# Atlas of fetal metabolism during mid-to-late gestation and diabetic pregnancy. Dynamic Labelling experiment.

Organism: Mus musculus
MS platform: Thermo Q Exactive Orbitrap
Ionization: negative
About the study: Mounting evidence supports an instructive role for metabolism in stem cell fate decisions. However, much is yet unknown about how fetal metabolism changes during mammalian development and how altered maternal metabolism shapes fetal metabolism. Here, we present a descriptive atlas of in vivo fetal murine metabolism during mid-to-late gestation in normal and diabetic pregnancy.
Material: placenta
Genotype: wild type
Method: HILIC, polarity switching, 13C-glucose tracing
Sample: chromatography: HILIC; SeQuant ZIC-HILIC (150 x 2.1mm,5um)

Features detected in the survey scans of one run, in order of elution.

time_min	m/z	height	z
6.09	239.0026	1.8e5	-
6.09	290.0673	1.2e5	-
6.09	137.9853	1.1e5	-
6.09	144.0652	7.1e4	-
6.09	246.1087	6.0e4	-
6.09	217.1184	4.5e4	-
6.09	238.0063	4.4e4	-
6.09	247.0926	3.4e4	-
6.09	282.1199	1.8e4	-
6.14	141.0655	1.9e5	-
6.14	141.0155	1.6e5	-
6.14	139.0419	1.4e5	-
6.14	132.0288	1.0e5	-
6.14	138.0386	8.1e4	-
6.14	209.0655	3.8e4	-
6.14	216.0868	3.8e4	-
6.14	105.0444	2.1e4	-
6.14	94.9824	1.6e4	-
6.14	78.9655	1.5e4	-
6.19	159.0761	1.9e5	-
6.19	327.1585	1.8e5	1
6.19	181.0469	1.6e5	-
6.19	190.0708	1.1e5	-
6.19	185.0055	7.8e4	-
6.19	312.1114	7.2e4	-
6.19	172.0966	4.9e4	-
6.19	137.0569	4.9e4	-
6.19	97.0258	4.4e4	-
6.19	256.0851	4.4e4	-
6.19	277.0856	4.2e4	-
6.19	184.1079	4.0e4	-
6.19	258.1817	2.8e4	-
6.19	125.8990	2.7e4	-
6.19	241.0111	2.3e4	-
6.19	330.2023	2.1e4	-
6.19	237.0907	2.1e4	-
6.24	203.1026	1.9e5	-
6.24	349.1605	1.5e5	-
6.24	130.0496	1.5e5	-
6.24	206.1023	1.5e5	-
6.24	703.4326	1.4e5	1
6.24	118.0495	1.3e5	-
6.24	241.0933	1.3e5	-
6.24	145.0605	1.3e5	-
6.24	582.3590	1.3e5	-
6.24	745.4430	1.2e5	1
6.24	866.5162	1.1e5	1
6.24	116.0339	1.1e5	-
6.24	204.0867	9.8e4	-
6.24	282.0328	9.6e4	-
6.24	154.0608	9.2e4	-
6.24	864.5367	9.1e4	-
6.24	199.1076	8.8e4	-
6.24	367.1039	8.3e4	-
6.24	124.9866	7.1e4	-
6.24	743.4640	6.4e4	-
6.24	383.2023	6.3e4	-
6.24	290.0874	6.0e4	-
6.24	132.0652	5.7e4	-
6.24	201.0869	4.5e4	-
6.24	206.0295	4.2e4	-
6.24	316.0793	2.6e4	-
6.24	162.0395	2.2e4	-
6.24	195.0499	2.0e4	-
6.24	192.1017	1.6e4	-
6.24	181.0608	1.4e4	-
6.29	220.1180	2.1e5	-
6.29	128.0703	1.6e5	-
6.29	260.1496	9.3e4	-
6.29	160.0601	8.3e4	-
6.29	421.2544	8.1e4	-
6.29	202.0822	7.5e4	-
6.29	243.0612	6.6e4	-
6.29	540.3486	6.0e4	-
6.29	100.0390	5.8e4	-
6.29	342.1183	5.0e4	-
6.29	528.3124	4.8e4	-
6.29	701.4536	4.2e4	-
6.29	381.2229	3.5e4	-
6.29	244.1181	3.4e4	-
6.29	183.0262	3.4e4	-
6.29	175.0600	2.9e4	-
6.29	253.0921	2.8e4	-
6.29	96.9834	2.0e4	-
6.29	144.9741	1.2e4	-
6.29	153.0907	1.2e4	-
6.29	260.1284	1.2e4	-
6.34	142.9159	4.7e4	-
6.34	223.0576	3.5e4	-
6.34	252.0651	2.4e4	-
6.34	139.0376	2.0e4	-
6.34	108.0204	1.9e4	-
6.34	203.0915	1.7e4	-
6.34	177.0392	1.5e4	-
6.34	224.0821	1.2e4	-
6.34	74.9894	1.2e4	-
6.39	245.1133	1.0e5	-
6.39	198.0705	9.8e4	-
6.39	322.0818	7.6e4	-
6.39	270.9453	5.4e4	-
6.39	374.2437	1.2e4	-
6.44	124.0138	1.5e5	-
6.44	135.0206	8.6e4	-
6.44	191.0548	6.8e4	-
6.44	383.1131	6.3e4	-
6.49	324.0977	2.1e5	-
6.49	315.9836	1.5e5	-
6.49	194.9845	1.3e5	-
6.49	331.1140	1.2e5	-
6.49	194.9955	1.0e5	-
6.49	333.9942	7.7e4	-
6.49	220.9919	6.1e4	-
6.49	394.9568	5.9e4	-
6.49	317.9794	4.9e4	-
6.49	250.9466	3.6e4	-
6.49	166.0121	3.0e4	-
6.49	244.1658	2.7e4	-
6.55	257.9239	2.0e5	-
6.55	173.0806	2.0e5	-
6.55	97.0029	1.8e5	-
6.55	208.9847	1.8e5	-
6.55	332.9148	1.6e5	-
6.55	304.0150	1.6e5	-
6.55	226.0115	1.4e5	-
6.55	311.9111	1.4e5	-
6.55	114.0183	1.4e5	-
6.55	136.8903	1.3e5	-
6.55	149.0441	1.3e5	-
6.55	275.9345	1.3e5	-
6.55	132.8665	1.3e5	-
6.55	259.9200	1.2e5	-
6.55	96.9207	1.2e5	-
6.55	306.0120	9.6e4	-
6.55	417.1785	9.2e4	-
6.55	98.9654	9.0e4	-
6.55	406.9011	8.9e4	-
6.55	134.8637	8.2e4	-
6.55	294.9925	8.1e4	-
6.55	353.0885	8.0e4	-
6.55	197.9568	7.4e4	-
6.55	142.0495	7.2e4	-
6.55	210.9816	6.8e4	-
6.55	178.0708	6.6e4	-
6.55	260.9172	6.6e4	-
6.55	298.0228	6.5e4	-
6.55	161.0554	5.7e4	-
6.55	145.0491	5.7e4	-
6.55	234.9206	5.7e4	-
6.55	380.9045	5.3e4	-
6.55	440.8708	4.1e4	-
6.55	136.8618	4.0e4	-
6.55	229.0709	3.9e4	-
6.55	72.9917	3.7e4	-
6.55	268.1045	3.5e4	-
6.55	88.0026	3.3e4	-
6.55	144.0288	3.2e4	-
6.55	242.1025	3.1e4	-
6.55	160.8407	3.0e4	-
6.55	125.0958	2.2e4	-
6.55	124.0390	1.7e4	-
6.55	215.0664	1.6e4	-
6.55	271.2272	1.6e4	-
6.61	111.0074	2.2e5	-
6.61	336.8974	1.5e5	-
6.61	288.9082	1.3e5	-
6.61	102.0183	9.9e4	-
6.61	209.9331	9.9e4	-
6.61	313.0398	9.9e4	-
6.61	390.9804	8.7e4	-
6.61	363.0217	8.6e4	-
6.61	187.0907	8.2e4	-
6.61	190.0345	7.5e4	-
6.61	233.9232	6.8e4	-
6.61	112.9866	6.3e4	-
6.61	195.8096	6.0e4	-
6.61	418.1110	5.8e4	-
6.61	232.0929	5.0e4	-
6.61	228.0081	4.9e4	-
6.61	197.0921	4.0e4	-
6.61	372.9695	3.9e4	-
6.61	310.9014	3.1e4	-
6.61	307.1138	2.3e4	-
6.66	224.0118	1.1e5	-
6.66	214.9945	8.9e4	-
6.66	161.0078	6.2e4	-
6.66	328.9242	4.8e4	-
6.66	316.8786	4.0e4	-
6.66	391.0163	3.5e4	-
6.72	194.9048	1.5e5	-
6.72	206.0457	8.0e4	-
6.72	215.0461	7.2e4	-
6.72	196.0386	7.0e4	-
6.72	377.1410	4.8e4	-
6.72	173.9562	4.4e4	-
6.72	174.9534	3.4e4	-
6.78	346.0066	1.6e5	-
6.78	264.0152	1.5e5	1
6.78	185.0114	9.4e4	-
6.78	343.0498	3.8e4	-
6.83	133.0596	2.0e5	-
